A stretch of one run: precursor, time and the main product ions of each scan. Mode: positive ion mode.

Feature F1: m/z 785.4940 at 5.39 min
743.0373 5
686.4329 5
685.3122 5
582.3452 5
529.2169 5
422.2437 7
407.2698 5
406.2514 13
405.2427 28
404.2413 100
393.1881 5
381.2131 6
363.2480 7
362.2296 7
359.1798 5
349.2162 5
335.1346 5
313.1714 5
289.1164 5
283.1005 4
279.0064 5
268.1270 5
251.1101 5
250.1070 6
222.1158 9
204.1026 5
166.0836 9
135.1568 5

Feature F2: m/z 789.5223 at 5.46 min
742.8747 4
626.8726 5
568.6707 4
476.2810 4
459.2355 4
427.1246 4
422.2522 8
409.2551 4
408.2604 8
407.2608 24
406.2555 100
405.2459 18
404.2399 62
393.2230 6
390.2534 4
362.2307 5
361.0684 5
269.9552 4
261.1208 4
232.0577 4
222.0889 5
166.0835 5
135.0758 4
129.1463 4

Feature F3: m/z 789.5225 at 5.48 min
456.1294 4
423.2525 9
422.2536 5
420.2375 5
408.2672 9
407.2641 26
406.2551 100
405.2411 19
404.2406 67
404.1477 4
393.2213 9
390.2686 13
389.2494 5
388.2460 6
368.1710 4
355.1833 4
337.1814 4
306.1303 9
250.1072 10
235.1320 8
222.1100 6
166.0822 13

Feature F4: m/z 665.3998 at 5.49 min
663.3899 10
620.2567 9
576.7721 10
492.2136 9
465.2128 11
436.2610 9
397.0966 10
374.2335 11
362.2224 9
357.1856 13
356.1852 15
355.1853 100
352.1202 9
338.1797 15
337.1805 47
333.1696 9
318.0506 9
309.1336 9
292.1307 9
278.1026 9
268.1382 13
242.0468 9
241.1002 9
239.0494 9
229.0791 14
227.1020 11
213.1604 9
202.0998 9

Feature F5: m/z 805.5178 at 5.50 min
805.5065 7
424.2552 4
423.2544 10
422.2523 29
420.2382 5
409.1854 5
408.2624 9
407.2687 30
406.2568 100
405.2439 25
404.2416 56
389.2448 8
388.2383 7
307.1320 4
306.1291 16
268.1122 11
253.0980 5
251.1121 5
250.1044 27
229.1261 7
222.1098 5
193.0721 7
166.0852 14
164.0681 5

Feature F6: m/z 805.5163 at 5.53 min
805.5278 11
436.2640 14
423.2619 11
422.2507 29
421.2094 9
409.2918 10
408.2786 18
407.2707 38
406.2571 99
405.2417 28
404.2421 100
394.2273 8
390.2554 9
307.1300 9
306.1339 15
268.1151 13
266.0911 7
251.1135 12
250.1046 41
222.1086 12
221.1049 7
209.1064 8
204.0972 9
166.0824 24
164.0652 16
144.1047 7
110.0699 7
107.0918 8

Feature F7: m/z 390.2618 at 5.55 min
390.2629 100
380.1837 9
375.2132 8
374.2654 8
367.1776 9
348.1242 9
347.1859 17
333.2614 11
331.1696 9
329.1682 11
323.1977 8
314.1872 8
301.1141 8
293.0458 8
289.1771 24
275.1869 11
263.0836 8
255.0844 8
249.1558 9
235.1340 21
229.1114 8
206.1297 10
196.0796 8
194.1307 8
186.1312 8
175.0698 8
108.0207 8
105.0706 8

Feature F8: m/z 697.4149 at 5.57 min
697.4142 80
670.4298 7
638.4031 20
637.3912 37
634.1961 10
586.3192 8
543.2275 8
524.3093 9
458.2507 7
457.2335 9
433.2050 7
421.8757 8
407.2564 7
406.2585 20
404.2389 10
397.2072 14
391.2725 20
390.2611 100
390.1967 7
389.2436 8
389.1964 7
387.2495 16
384.1696 7
381.2068 9
378.2412 7
374.1885 7
291.2083 8
159.0800 9

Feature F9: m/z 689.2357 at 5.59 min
689.2317 88
687.2330 100
643.2451 14
628.2277 22
627.2438 30
626.2390 25
625.2330 56
422.2452 12
410.2215 19
409.2198 58
399.0891 14
381.2003 15
379.1817 28
377.3089 17
377.1827 16
349.2869 11
337.1781 16
333.2025 15
319.1487 12
315.2035 14
231.1339 13
218.1557 11
214.0479 13
197.1006 12
165.0698 13
159.0850 11
109.0988 15
100.1255 11

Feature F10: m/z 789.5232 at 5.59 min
789.5317 10
625.2490 9
476.2419 12
423.2094 9
422.2464 35
408.2723 12
406.2563 28
406.1993 11
405.2448 13
404.2433 19
395.2682 10
393.2190 27
391.2585 20
390.2608 100
387.2827 13
373.2296 10
359.1873 9
355.1551 10
306.1305 10
298.0957 9
289.1706 10
277.1345 9
268.1236 10
252.1090 9
250.1053 28
164.0740 17
154.0865 18
144.0185 10

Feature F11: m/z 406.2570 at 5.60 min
406.2550 100
404.2384 82
403.2478 10
394.7001 5
388.2419 13
375.4352 5
353.0904 5
352.7165 5
347.1266 4
337.6635 5
335.1760 5
327.1850 7
325.1636 5
321.1742 4
306.1763 5
287.1157 9
278.0656 5
275.1394 4
273.1359 5
260.1722 5
250.1057 23
222.1131 9
201.1612 5
197.1392 4
194.1216 5
184.0994 6
170.9928 5
125.0558 5

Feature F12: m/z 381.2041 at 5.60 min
381.2039 100
378.2557 9
366.2601 17
363.2425 11
362.1725 9
345.1952 10
332.2578 9
325.2318 10
309.1507 9
273.1326 10
271.0544 9
259.2389 9
254.1392 29
243.0949 10
242.1176 11
233.0830 10
228.1263 13
226.1093 9
199.1479 10
183.1457 11
180.1033 10
173.1205 10
166.0220 11
154.1060 11
147.1255 13
144.1009 18
142.0875 19
111.0447 9

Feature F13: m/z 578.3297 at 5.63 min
578.3311 100
576.3312 8
571.2870 9
541.7980 8
513.1985 9
486.2739 11
476.3012 9
464.1796 10
412.1242 9
350.2834 9
338.1568 45
311.2152 8
309.2205 8
308.1470 12
305.1392 9
299.1576 10
296.0845 9
295.1147 11
269.1277 8
263.1824 9
260.1236 9
253.1256 10
241.1023 21
209.1026 8
191.0693 8
176.0698 9
142.0827 8
130.0797 8

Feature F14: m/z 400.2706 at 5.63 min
400.2668 14
383.2603 11
382.2573 10
380.2458 7
373.1708 7
367.2662 22
366.2626 100
355.1577 6
349.2554 11
348.2532 11
324.1593 6
320.2117 10
292.2250 7
255.1399 8
254.1388 79
228.1305 6
226.1102 13
199.1169 6
193.1605 11
180.0961 11
177.1675 11
167.1434 10
162.0631 7
144.1016 16
142.0855 31
129.0693 7
116.0731 6
97.0660 6

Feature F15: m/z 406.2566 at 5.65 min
406.2570 100
404.2380 22
390.2217 8
382.2034 7
375.1776 7
371.2365 8
368.1444 8
367.1446 7
360.1874 7
337.2437 7
305.1469 9
293.1984 7
265.0754 7
251.1102 12
250.1051 28
247.1799 7
238.1187 7
227.0368 7
214.0128 8
200.0397 7
188.9983 7
182.1095 8
174.0228 7
167.0884 7
166.0803 13
164.9981 7
146.1039 8
105.0724 7

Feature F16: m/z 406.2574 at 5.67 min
406.2580 100
404.2433 35
388.3023 4
371.1299 5
367.1339 5
360.0749 4
349.1722 7
345.0450 4
342.7345 4
324.0712 4
322.6574 4
322.1750 4
309.2044 4
277.9207 4
260.1283 7
250.1018 14
249.0521 4
245.0977 5
239.0808 4
238.1154 6
237.1890 7
237.1425 4
179.1061 4
166.0826 6
166.0534 4
145.0692 4
142.0857 5
110.9780 4

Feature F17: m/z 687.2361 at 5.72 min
687.2349 100
684.4269 9
645.2429 7
643.2379 13
637.3812 7
630.2283 9
628.2345 15
627.2338 50
626.2394 20
625.2352 37
609.2263 8
471.2150 8
443.1290 7
428.2414 8
427.2300 7
410.2222 12
409.2214 70
377.2477 22
376.2466 97
357.2008 9
336.2583 15
318.2569 7
229.1064 8
166.0825 14
163.0101 6
158.9320 7
157.0856 7
78.0743 7

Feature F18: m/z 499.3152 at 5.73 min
499.3134 100
497.3094 15
478.2987 10
410.2288 10
385.2512 11
384.2523 33
376.2505 12
369.1307 9
365.1645 9
351.2725 9
328.9980 10
319.1611 12
306.1895 11
305.1808 9
275.1799 11
258.1640 10
239.0867 9
233.0867 11
232.1002 11
230.1455 9
225.0829 10
222.1098 18
188.0748 10
178.1616 13
145.1721 10
133.1030 18
115.0807 9
113.0020 9

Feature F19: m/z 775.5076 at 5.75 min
775.5092 8
737.3787 9
689.2295 11
625.2092 9
613.2730 9
423.2514 14
422.2521 24
422.1905 8
419.2682 16
405.2444 10
404.2418 12
399.2794 9
398.2620 11
386.2610 9
377.2459 43
376.2988 8
376.2450 100
370.3054 8
367.0761 8
286.1628 11
268.1103 12
251.1089 14
250.1065 54
234.1148 10
222.1089 15
166.0842 24
105.0765 12
100.0976 10

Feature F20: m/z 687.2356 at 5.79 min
687.2329 90
646.2538 5
645.2378 13
629.2390 6
628.2379 12
627.2358 47
626.5398 4
626.2366 26
625.2345 42
607.2201 6
471.2177 9
427.2284 9
410.2206 10
409.2207 58
377.2493 23
376.2464 100
336.2513 16
301.1447 4
207.1049 4
206.1153 5
166.0824 12

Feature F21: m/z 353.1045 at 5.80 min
337.2570 30
336.2536 100
142.0862 24

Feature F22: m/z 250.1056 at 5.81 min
250.1041 100
248.1509 5
244.1042 5
235.2000 4
230.1332 6
229.0415 4
225.1185 5
222.0710 5
208.9103 4
207.0904 6
202.9213 5
202.1650 4
202.0914 4
201.0402 4
195.0659 5
185.9570 4
179.0605 5
169.0725 7
169.0208 4
166.0822 6
160.9935 4
144.0832 3
137.0234 4
133.0661 4
125.0649 4
110.1052 5

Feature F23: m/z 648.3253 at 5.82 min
648.3246 100
646.3439 4
631.3649 4
611.3813 4
609.3112 4
578.3267 4
498.2596 5
493.1857 4
483.2318 4
482.2329 5
465.2129 4
460.9940 4
387.2423 4
386.1970 5
381.1146 4
379.0852 4
376.2443 7
355.1963 4
336.2519 5
315.1872 10
292.1224 4
278.1557 4
250.1535 3
218.1614 4
163.1167 4
159.1201 4
143.0884 4
109.1021 4

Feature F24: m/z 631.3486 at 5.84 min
631.3483 100
629.0540 29
628.3400 9
595.3262 11
593.0795 15
584.1760 10
573.3414 12
559.3416 10
542.2987 14
485.1082 11
447.2565 10
447.2228 11
399.2651 10
398.0526 10
396.0699 31
376.2465 40
363.1890 9
339.2055 10
325.2072 14
317.2117 19
292.9155 10
249.1520 11
248.1226 12
206.1120 13
202.0942 14
196.1309 30
187.1447 10
166.1282 11

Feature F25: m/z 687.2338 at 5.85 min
687.2407 12
669.3783 4
627.2328 6
626.2347 5
625.2319 8
409.2180 7
390.2177 6
378.2575 6
377.2479 33
376.2466 100
357.2050 11
337.2524 4
336.2496 15
206.1156 15
166.0842 5
152.0702 6

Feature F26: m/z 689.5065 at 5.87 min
378.2535 8
377.2486 23
376.2464 100
357.2054 5
336.2510 15
208.0954 5
206.1146 10
152.0681 8

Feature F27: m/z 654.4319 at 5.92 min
654.4291 10
599.2661 6
594.1999 5
554.2903 8
537.2312 5
527.2078 5
501.3114 5
443.7483 6
399.1830 5
377.2470 7
376.2415 18
373.2405 5
357.1987 9
336.2506 9
324.9377 5
319.2334 5
302.1777 25
301.1734 100
296.1643 7
274.1435 6
270.1575 5
227.1205 5
221.0161 5
208.0954 9
193.0611 6
169.0443 6
125.0559 5
109.0633 6

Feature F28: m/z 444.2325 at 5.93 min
442.2653 9
429.1541 6
417.2640 5
379.1817 8
377.2462 42
376.4002 5
376.2461 100
337.8210 5
336.2559 5
302.1812 5
295.0720 5
274.0612 8
260.1082 8
259.0916 5
225.1452 5
208.0984 11
191.1064 5
191.0723 6
190.0832 5
189.1568 5
163.1140 6
155.0935 6
152.0664 14
145.0951 5
136.0790 5
133.0936 5
107.0832 5
97.0681 7

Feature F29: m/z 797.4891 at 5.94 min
782.0396 5
748.4016 4
729.4958 8
622.9715 4
472.1936 4
461.2223 4
445.2330 19
444.2345 16
441.2642 6
425.2795 4
395.1835 5
377.2469 19
377.1928 4
376.2462 100
375.1353 4
372.2420 4
367.0799 5
365.1034 4
301.1688 4
294.0804 4
281.1457 4
272.0751 4
245.1534 4
225.0201 4
152.0649 4
149.1291 4

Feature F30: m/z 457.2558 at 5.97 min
441.3125 9
441.2623 11
437.2037 9
409.1693 10
379.2562 8
378.2531 17
377.2493 40
376.8259 8
376.2852 9
376.2469 100
362.1812 8
359.1686 9
341.2214 9
333.1700 14
331.2293 8
300.1164 8
279.0896 8
251.0882 18
216.0502 9
215.9946 8
210.0819 9
208.1007 8
202.0435 8
201.1251 8
194.1443 8
185.1003 9
152.0682 13
141.0649 10

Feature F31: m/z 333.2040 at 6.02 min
331.2300 57
317.2064 32
316.1662 30
315.1973 31
301.2277 31
299.2075 55
274.1876 33
263.2776 30
258.2761 29
258.2126 32
249.1026 29
247.1244 57
243.1916 36
239.2534 32
213.1176 29
207.1033 33
206.1157 35
201.1651 30
185.0956 39
173.0926 35
165.0574 38
142.0812 31
138.0958 33
130.0873 30
128.0716 100
121.1063 41
98.1027 39
93.0710 34

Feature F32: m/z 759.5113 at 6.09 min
734.4088 7
730.6810 8
695.3784 6
657.8272 6
567.0862 8
408.2682 13
407.2625 19
406.2571 53
405.2548 7
404.3240 8
404.2387 11
377.2494 18
377.1193 6
376.2459 100
375.2455 8
334.8575 7
323.2148 7
317.2101 8
314.2006 6
250.1521 6
249.1568 7
238.1027 7
225.1335 7
208.0970 7
176.0663 7
152.0703 7
123.0852 9
109.1029 7

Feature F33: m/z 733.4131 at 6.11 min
733.4164 63
731.4290 4
406.2637 6
378.2491 6
377.2488 32
376.2451 100
290.1815 5
289.1792 8

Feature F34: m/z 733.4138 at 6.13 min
733.4095 60
731.4022 7
439.1965 5
422.2386 9
421.2298 5
399.2163 5
379.1848 5
378.2516 15
377.2487 39
376.2453 100
307.1873 5
289.1775 16
208.0940 6

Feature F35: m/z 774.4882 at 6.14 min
423.2417 6
422.2347 29
421.2338 100
377.2497 8
376.2463 28
321.1436 9

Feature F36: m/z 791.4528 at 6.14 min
748.3200 5
673.3910 5
634.7556 6
537.3936 5
443.2628 6
442.2368 6
441.1898 8
440.1894 35
439.1960 15
439.0448 5
438.1962 62
434.2661 5
421.2335 6
406.2572 6
404.2151 5
404.2072 7
402.2155 22
390.2140 5
377.2486 27
376.2454 100
365.1837 5
263.0347 5
225.0739 6
209.1204 5
208.1009 11
166.0839 8
122.1068 6
121.0928 5

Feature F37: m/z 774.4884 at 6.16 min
422.2363 19
421.2340 100
377.2505 5
376.2463 22
322.1463 5
321.1421 28
146.9819 7

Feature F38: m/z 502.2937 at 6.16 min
502.2942 100
466.3519 6
464.2954 6
456.3401 6
443.2695 17
442.2729 33
416.2331 6
400.1292 8
333.1774 6
331.1859 7
320.1773 7
304.2198 6
288.1462 8
281.1750 6
280.1703 11
267.0626 6
260.1099 6
252.1680 6
245.0383 6
173.1289 6
162.0941 6
161.0720 6
153.1297 6
144.1070 6
142.0833 6
131.0832 6
123.0743 7
121.0666 8

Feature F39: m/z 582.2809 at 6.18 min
582.2836 100
579.3583 11
524.2621 8
522.2691 19
507.3120 9
481.2425 8
471.1835 8
469.2045 16
449.2344 9
409.1765 15
408.1640 12
389.0287 9
378.1556 8
376.1741 8
369.1942 8
369.1409 8
351.1851 11
348.1758 12
348.1134 8
313.1793 8
296.2223 8
291.0189 8
237.1284 14
236.1272 54
235.0940 14
214.1442 8
179.1516 12
134.0972 8

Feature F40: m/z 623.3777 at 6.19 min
623.3792 100
621.3440 19
620.3414 21
565.2458 8
563.8318 8
561.3094 11
560.3174 11
553.4216 8
520.1233 8
507.3440 8
506.3386 10
495.2537 8
460.2438 7
449.1838 8
421.0923 8
364.2911 8
331.1685 9
329.2985 8
317.2100 12
310.3188 8
255.1800 8
215.0338 7
203.0127 8
169.0602 9
164.0719 8
159.0830 8
149.1004 10
104.0490 9

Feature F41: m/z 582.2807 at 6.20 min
582.2829 100
580.2983 3
579.3225 2
554.2640 2
524.2574 3
523.2893 2
522.2555 4
502.3519 2
476.7465 2
472.1252 2
469.2018 3
453.7335 2
428.9164 2
410.1828 3
409.1734 3
351.1848 3
282.1841 2
279.1531 2
245.0790 2
242.1217 2
237.1246 3
236.1275 11
236.0988 2
235.1013 2
227.1783 2
187.1100 2
155.0123 2
132.1025 2

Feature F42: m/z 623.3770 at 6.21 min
623.3765 100
621.4279 11
621.3462 18
620.4168 8
620.3377 15
616.8229 9
582.2403 8
561.3169 11
560.3264 10
517.2966 8
512.2485 8
464.1585 11
405.2217 11
404.9173 11
397.2840 9
347.1147 8
333.1697 11
327.2282 13
317.2111 9
294.1438 9
263.1384 9
257.1292 9
250.1117 10
219.1478 8
208.1204 8
181.1282 10
175.1145 9
139.0746 8

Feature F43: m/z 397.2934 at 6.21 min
397.2921 58
395.2541 7
384.1561 8
379.2775 15
352.1911 7
340.1270 7
335.2334 7
318.2101 22
317.2094 100
314.2118 7
300.1029 7
299.1686 17
297.1794 7
295.1868 9
282.2155 8
267.1929 7
245.0849 7
229.0781 7
205.0224 8
199.0729 20
171.1236 7
169.0858 7
154.0646 7
141.9863 7
139.0394 7
119.0951 7
113.0233 8
95.0863 9

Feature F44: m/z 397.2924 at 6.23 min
397.2928 100
395.4052 5
394.3333 4
381.3134 7
380.2819 8
379.2796 9
344.7635 4
339.1920 6
333.0899 6
323.2209 13
319.2126 10
318.2116 20
317.2917 5
317.2082 77
314.2042 4
299.1623 14
296.1908 11
295.1869 15
283.1855 8
254.1857 7
253.1781 6
199.0716 5
169.0838 7
169.0157 5
149.0926 4
145.1001 4
117.0296 5
109.1050 5

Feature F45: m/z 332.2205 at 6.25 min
332.2202 100
317.2118 4
315.2031 5
288.1337 5
287.1350 8
280.2668 6
271.1700 5
263.2254 4
247.1289 7
238.1214 3
217.1956 3
207.1003 31
193.0809 4
192.1859 4
191.1404 3
179.0900 3
175.1087 6
165.1261 4
165.0903 4
164.0699 33
157.1057 4
151.1461 3
149.0984 3
139.1074 4
135.0805 5
99.0471 3
97.1154 4
68.0463 4

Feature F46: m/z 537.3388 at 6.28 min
537.3398 100
535.1724 5
534.3077 6
519.3327 5
514.2787 5
513.2726 5
499.3627 5
492.7533 5
480.3355 5
462.7442 6
458.7454 5
438.1782 5
413.2417 5
407.1709 4
396.7364 5
382.1805 5
376.2429 5
339.1914 5
323.1488 8
318.1967 5
272.1623 5
259.0891 5
251.1040 5
222.0950 5
197.0141 5
174.0362 5
146.1234 5
133.1054 5

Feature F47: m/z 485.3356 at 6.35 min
485.3347 100
483.3516 3
477.2375 2
441.2334 2
438.2992 2
419.2598 2
419.1701 2
405.2697 3
404.2686 2
398.2008 2
389.2834 5
388.2827 21
370.2646 4
361.7308 3
350.2700 2
340.1586 2
333.1751 2
326.1525 2
305.1922 4
287.1737 2
286.7459 2
281.1785 3
279.0599 3
274.1575 2
225.1488 2
197.0924 2
137.0587 2
107.0835 2

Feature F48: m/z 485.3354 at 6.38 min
485.3345 100
483.3198 1
483.2513 1
482.3139 1
474.2889 1
473.7126 1
458.3441 1
457.3305 1
426.2855 1
424.1677 1
418.2286 1
408.0905 1
407.3270 1
405.2436 2
389.2833 5
388.2803 13
370.2698 1
353.1659 1
306.1915 2
305.1844 2
289.2719 1
287.1696 2
257.2435 1
231.1004 1
208.1256 2
172.9846 1
163.1091 1
109.1018 1

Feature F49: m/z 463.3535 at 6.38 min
463.3517 100
460.2709 7
448.6761 6
401.1804 7
343.1834 6
336.7321 7
321.1498 6
303.1787 7
285.2106 8
284.2101 7
283.2025 55
283.0098 6
265.1924 37
238.2039 6
237.1938 28
229.0626 6
203.9233 7
186.1497 7
174.0412 6
173.1312 6
169.1424 10
168.1380 41
150.1296 7
140.1444 10
129.0673 6
119.0887 7
111.1288 8
103.0542 7

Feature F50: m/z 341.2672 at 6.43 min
341.2676 100
339.2569 2
339.1973 2
325.2143 4
307.2034 2
289.1985 2
252.1907 2
235.0941 2
231.1440 2
227.9983 2
225.1641 2
211.9019 2
195.1185 3
185.1370 2
183.1179 2
182.1075 2
171.1290 2
155.0893 2
149.1012 2
147.1166 3
147.0790 2
145.1003 2
143.1674 2
143.0865 3
135.0808 2
119.0844 2
117.0709 3
107.0837 2

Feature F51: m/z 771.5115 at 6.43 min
771.5051 6
407.2380 7
406.2360 16
405.2444 25
405.1997 5
404.2410 100
403.2356 4
392.2690 4
391.2669 29
390.2636 89
277.1241 13
276.1220 37
222.1071 5
166.0836 7

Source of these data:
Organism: Cyanobacteria
Acquired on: maXis
Preparation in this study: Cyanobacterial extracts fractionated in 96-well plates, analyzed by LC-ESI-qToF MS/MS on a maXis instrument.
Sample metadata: method: LC-ESI-qToF MS/MS, maXis
Data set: Cyanobacteria
Repository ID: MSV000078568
